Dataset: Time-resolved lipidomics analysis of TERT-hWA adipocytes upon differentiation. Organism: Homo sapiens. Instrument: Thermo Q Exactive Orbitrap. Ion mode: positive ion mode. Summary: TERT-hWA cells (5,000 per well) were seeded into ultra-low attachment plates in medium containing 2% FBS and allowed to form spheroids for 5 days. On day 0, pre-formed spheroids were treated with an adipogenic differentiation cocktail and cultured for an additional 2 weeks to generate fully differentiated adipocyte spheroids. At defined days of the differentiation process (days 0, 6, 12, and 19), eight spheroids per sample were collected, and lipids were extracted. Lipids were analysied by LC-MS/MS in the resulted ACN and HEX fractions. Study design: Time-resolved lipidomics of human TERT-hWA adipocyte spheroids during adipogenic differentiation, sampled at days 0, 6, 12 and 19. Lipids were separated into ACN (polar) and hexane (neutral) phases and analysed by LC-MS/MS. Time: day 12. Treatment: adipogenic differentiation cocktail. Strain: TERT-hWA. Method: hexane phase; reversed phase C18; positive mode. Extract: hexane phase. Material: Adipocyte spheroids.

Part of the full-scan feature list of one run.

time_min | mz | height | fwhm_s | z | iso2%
18.12 | 575.5043 | 1.9e5 | 14 | - | -
18.12 | 1095.6308 | 1.5e5 | 14 | - | -
18.12 | 819.0088 | 1.5e5 | 19 | - | -
18.12 | 1017.6104 | 1.4e5 | 11 | 1 | -
18.12 | 260.1859 | 1.1e5 | 375 | - | -
18.12 | 284.2667 | 9.3e4 | 279 | - | -
18.12 | 554.1766 | 8.4e4 | 295 | - | -
18.12 | 295.2268 | 7.5e4 | 201 | - | -
18.17 | 920.8247 | 2.0e5 | 30 | - | -
18.17 | 884.6832 | 1.6e5 | 11 | - | -
18.17 | 351.2432 | 7.5e4 | 40 | - | -
18.21 | 527.4355 | 1.1e5 | 392 | - | -
18.21 | 253.2161 | 8.7e4 | 110 | - | -
18.21 | 644.4949 | 8.6e4 | 260 | - | -
18.21 | 615.4869 | 6.3e4 | 27 | - | -
18.26 | 1001.6253 | 3.3e5 | 19 | 1 | -
18.26 | 856.7385 | 3.0e5 | 27 | 1 | -
18.26 | 792.5879 | 2.8e5 | 11 | - | -
18.26 | 792.5669 | 2.7e5 | 11 | - | -
18.26 | 991.5958 | 1.6e5 | 16 | - | -
18.26 | 1069.6113 | 1.4e5 | 16 | - | -
18.26 | 797.7373 | 1.1e5 | 19 | - | -
18.26 | 279.1798 | 1.1e5 | 378 | - | -
18.26 | 399.2503 | 8.1e4 | 121 | - | -
18.26 | 318.1910 | 7.4e4 | 102 | - | -
18.26 | 271.1525 | 7.3e4 | 190 | - | -
18.26 | 328.2479 | 7.0e4 | 19 | - | -
18.30 | 908.7909 | 2.8e5 | 22 | 1 | -
18.30 | 792.4607 | 2.4e5 | 19 | - | -
18.30 | 495.4415 | 1.7e5 | 11 | - | -
18.30 | 923.6098 | 1.4e5 | 14 | 1 | -
18.30 | 863.7501 | 1.3e5 | 16 | - | -
18.30 | 344.2279 | 1.1e5 | 497 | - | -
18.30 | 918.6848 | 9.9e4 | 19 | - | -
18.30 | 255.1955 | 9.5e4 | 132 | - | -
18.30 | 283.2268 | 9.1e4 | 19 | - | -
18.30 | 836.7310 | 8.3e4 | 14 | - | -
18.30 | 563.3693 | 7.9e4 | 32 | - | -
18.30 | 326.2539 | 7.4e4 | 124 | - | -
18.30 | 384.3473 | 6.6e4 | 22 | - | -
18.35 | 836.7688 | 3.9e5 | 16 | 1 | -
18.35 | 493.4252 | 2.2e5 | 19 | - | -
18.35 | 540.4478 | 2.0e5 | 1087 | - | -
18.35 | 257.1905 | 8.9e4 | 260 | - | -
18.35 | 351.3300 | 8.7e4 | 100 | - | -
18.35 | 256.1757 | 7.9e4 | 500 | - | -
18.35 | 497.4251 | 6.4e4 | 67 | - | -
18.35 | 379.2516 | 5.7e4 | 22 | - | -
18.39 | 844.8053 | 1.3e5 | 16 | - | -
18.39 | 319.2246 | 1.1e5 | 263 | - | -
18.39 | 829.6078 | 9.0e4 | 11 | - | -
18.39 | 583.3773 | 7.6e4 | 135 | - | -
18.39 | 388.2545 | 6.7e4 | 78 | - | -
18.39 | 311.2567 | 5.9e4 | 38 | - | -
18.39 | 271.2267 | 5.9e4 | 48 | - | -
18.44 | 928.8319 | 2.2e5 | 32 | 1 | -
18.44 | 890.6703 | 1.6e5 | 16 | - | -
18.44 | 914.8173 | 1.1e5 | 41 | 1 | -
18.44 | 296.2071 | 9.9e4 | 430 | - | -
18.44 | 824.7616 | 8.5e4 | 13 | - | -
18.44 | 936.8218 | 8.2e4 | 11 | - | -
18.44 | 694.8326 | 8.0e4 | 43 | - | -
18.48 | 882.7524 | 2.1e5 | 35 | 1 | -
18.48 | 272.1859 | 1.5e5 | 405 | - | -
18.48 | 469.3928 | 8.7e4 | 48 | - | -
18.53 | 941.7003 | 1.9e5 | 16 | 1 | 42
18.53 | 761.6055 | 1.2e5 | 14 | - | -
18.53 | 949.8012 | 9.9e4 | 14 | - | -
18.57 | 257.1359 | 9.4e4 | 46 | - | -
18.57 | 560.4229 | 9.4e4 | 48 | - | -
18.57 | 887.7122 | 8.5e4 | 22 | - | -
18.57 | 380.2793 | 7.6e4 | 38 | - | -
18.57 | 646.4593 | 5.7e4 | 19 | - | -
18.66 | 908.7685 | 1.9e5 | 16 | 1 | -
18.66 | 259.1518 | 1.9e5 | 410 | - | -
18.66 | 795.6507 | 1.2e5 | 46 | - | -
18.66 | 755.6954 | 1.1e5 | 14 | - | -
18.66 | 838.8384 | 9.3e4 | 40 | - | -
18.66 | 916.8326 | 8.9e4 | 11 | - | -
18.66 | 366.2639 | 7.6e4 | 35 | - | -
18.66 | 284.2664 | 7.1e4 | 43 | - | -
18.66 | 709.5162 | 6.5e4 | 19 | - | -
18.71 | 982.7279 | 3.0e5 | 16 | 1 | -
18.71 | 978.8480 | 1.1e5 | 11 | - | -
18.71 | 265.2165 | 9.7e4 | 381 | - | -
18.71 | 682.8055 | 9.4e4 | 46 | - | -
18.71 | 274.8813 | 8.3e4 | 38 | - | -
18.71 | 616.8162 | 8.0e4 | 32 | - | -
18.71 | 441.7879 | 7.7e4 | 38 | - | -
18.71 | 283.1903 | 5.9e4 | 30 | - | -
18.75 | 634.8761 | 2.5e5 | 57 | - | -
18.75 | 478.3894 | 1.8e5 | 59 | - | -
18.75 | 558.8567 | 1.1e5 | 35 | - | -
18.75 | 493.4089 | 1.0e5 | 199 | - | -
18.75 | 344.1044 | 8.2e4 | 40 | - | -
18.75 | 252.9972 | 6.8e4 | 35 | - | -
18.75 | 269.1746 | 6.0e4 | 51 | - | -
18.75 | 348.9901 | 5.9e4 | 16 | - | -
18.80 | 515.8920 | 1.2e5 | 38 | - | -
18.80 | 369.8877 | 1.0e5 | 35 | - | -
18.80 | 251.0003 | 9.6e4 | 421 | - | -
18.80 | 281.1735 | 9.6e4 | 54 | - | -
18.80 | 587.5492 | 8.6e4 | 27 | - | -
18.80 | 750.7942 | 8.0e4 | 40 | - | -
18.80 | 261.1102 | 7.7e4 | 29 | - | -
18.80 | 573.8500 | 7.5e4 | 30 | - | -
18.80 | 552.1972 | 6.9e4 | 40 | - | -
18.80 | 628.5002 | 6.4e4 | 43 | - | -
18.80 | 613.1836 | 6.3e4 | 35 | - | -
18.84 | 556.8600 | 3.2e5 | 40 | - | -
18.84 | 358.2010 | 2.4e5 | 40 | 1 | -
18.84 | 410.8562 | 2.1e5 | 38 | - | -
18.84 | 379.9165 | 2.0e5 | 40 | - | -
18.84 | 946.7844 | 1.9e5 | 27 | 1 | -
18.84 | 311.9290 | 1.5e5 | 46 | - | -
18.84 | 583.8800 | 1.3e5 | 357 | - | -
18.84 | 441.2978 | 1.3e5 | 30 | - | -
18.84 | 437.8752 | 1.2e5 | 38 | - | -
18.84 | 974.8127 | 7.3e4 | 51 | - | -
18.84 | 301.9002 | 7.0e4 | 24 | - | -
18.84 | 641.8375 | 6.7e4 | 32 | - | -
18.84 | 651.8660 | 6.6e4 | 30 | - | -
18.84 | 446.8880 | 6.4e4 | 27 | - | -
18.84 | 284.9932 | 6.4e4 | 30 | - | -
18.84 | 684.8035 | 6.1e4 | 38 | - | -
18.84 | 402.8244 | 5.7e4 | 13 | - | -
18.89 | 324.2169 | 3.7e5 | 43 | 1 | -
18.89 | 863.7103 | 3.3e5 | 16 | 1 | -
18.89 | 1077.6954 | 3.0e5 | 11 | 1 | -
18.89 | 624.8473 | 2.5e5 | 51 | - | -
18.89 | 1100.7710 | 2.5e5 | 11 | 1 | -
18.89 | 284.9100 | 2.3e5 | 40 | - | -
18.89 | 576.5352 | 2.1e5 | 40 | 1 | -
18.89 | 569.4335 | 2.0e5 | 22 | 1 | -
18.89 | 429.2403 | 1.9e5 | 27 | - | -
18.89 | 478.8440 | 1.7e5 | 35 | - | -
18.89 | 546.8315 | 1.4e5 | 40 | - | -
18.89 | 801.6389 | 1.4e5 | 14 | - | -
18.89 | 614.8189 | 1.2e5 | 40 | - | -
18.89 | 505.8632 | 1.1e5 | 38 | - | -
18.89 | 393.2979 | 1.0e5 | 27 | - | -
18.89 | 685.4353 | 1.0e5 | 27 | - | -
18.89 | 548.8284 | 1.0e5 | 27 | - | -
18.89 | 317.1148 | 9.4e4 | 24 | - | -
18.89 | 559.5178 | 9.3e4 | 32 | - | -
18.89 | 351.0993 | 8.8e4 | 24 | - | -
18.89 | 261.1311 | 8.7e4 | 274 | - | -
18.89 | 286.9071 | 8.1e4 | 43 | - | -
18.89 | 951.7411 | 7.1e4 | 11 | - | -
18.89 | 770.6340 | 7.0e4 | 27 | - | -
18.89 | 450.3579 | 6.1e4 | 19 | - | -
18.89 | 274.2012 | 5.2e4 | 35 | - | -
18.93 | 284.9613 | 3.7e5 | 244 | - | -
18.93 | 335.1252 | 3.6e5 | 32 | 1 | -
18.93 | 943.7156 | 3.6e5 | 13 | 1 | -
18.93 | 286.9584 | 3.6e5 | 266 | - | -
18.93 | 492.4050 | 3.0e5 | 57 | - | -
18.93 | 731.5986 | 3.0e5 | 13 | 1 | -
18.93 | 950.8162 | 2.1e5 | 14 | 1 | -
18.93 | 692.8345 | 1.9e5 | 49 | - | -
18.93 | 457.2777 | 1.5e5 | 271 | - | -
18.93 | 255.0586 | 1.3e5 | 32 | - | -
18.93 | 412.8531 | 1.2e5 | 43 | - | -
18.93 | 309.2036 | 1.2e5 | 46 | - | -
18.93 | 414.3129 | 1.2e5 | 57 | - | -
18.93 | 480.8406 | 1.1e5 | 46 | - | -
18.93 | 372.0659 | 1.0e5 | 43 | - | -
18.93 | 314.1962 | 1.0e5 | 441 | - | -
18.93 | 553.4596 | 9.9e4 | 19 | - | -
18.93 | 828.8112 | 9.7e4 | 38 | - | -
18.93 | 344.8656 | 9.6e4 | 32 | - | -
18.93 | 315.1778 | 8.7e4 | 57 | - | -
18.93 | 332.2793 | 8.6e4 | 35 | - | -
18.93 | 340.9287 | 7.5e4 | 40 | - | -
18.93 | 475.4151 | 7.3e4 | 51 | - | -
18.93 | 414.1831 | 7.3e4 | 40 | - | -
18.93 | 352.2478 | 6.9e4 | 40 | - | -
18.93 | 504.3612 | 6.8e4 | 35 | - | -
18.93 | 372.1358 | 6.8e4 | 35 | - | -
18.93 | 264.9283 | 6.7e4 | 35 | - | -
18.93 | 378.9003 | 6.6e4 | 32 | - | -
18.93 | 638.6554 | 6.5e4 | 35 | - | -
18.93 | 269.1361 | 5.5e4 | 24 | - | -
18.98 | 273.1845 | 1.5e5 | 57 | - | -
18.98 | 288.9554 | 1.2e5 | 228 | - | -
18.98 | 305.2523 | 7.2e4 | 46 | - | -
18.98 | 332.2061 | 6.8e4 | 35 | - | -
19.02 | 1128.8045 | 2.1e5 | 13 | 1 | -
19.02 | 754.6929 | 2.0e5 | 19 | 1 | -
19.02 | 269.2478 | 1.2e5 | 502 | - | -
19.02 | 351.2432 | 7.9e4 | 38 | - | -
19.02 | 261.2424 | 6.7e4 | 48 | - | -
19.02 | 409.3719 | 6.6e4 | 75 | - | -
19.02 | 594.6011 | 6.4e4 | 40 | - | -
19.02 | 385.7750 | 6.0e4 | 16 | - | -
19.07 | 962.8379 | 3.5e5 | 13 | - | -
19.07 | 910.7855 | 1.7e5 | 16 | 1 | -
19.07 | 851.6236 | 1.5e5 | 13 | - | -
19.07 | 980.8582 | 1.3e5 | 19 | - | -
19.07 | 260.1936 | 7.9e4 | 43 | - | -
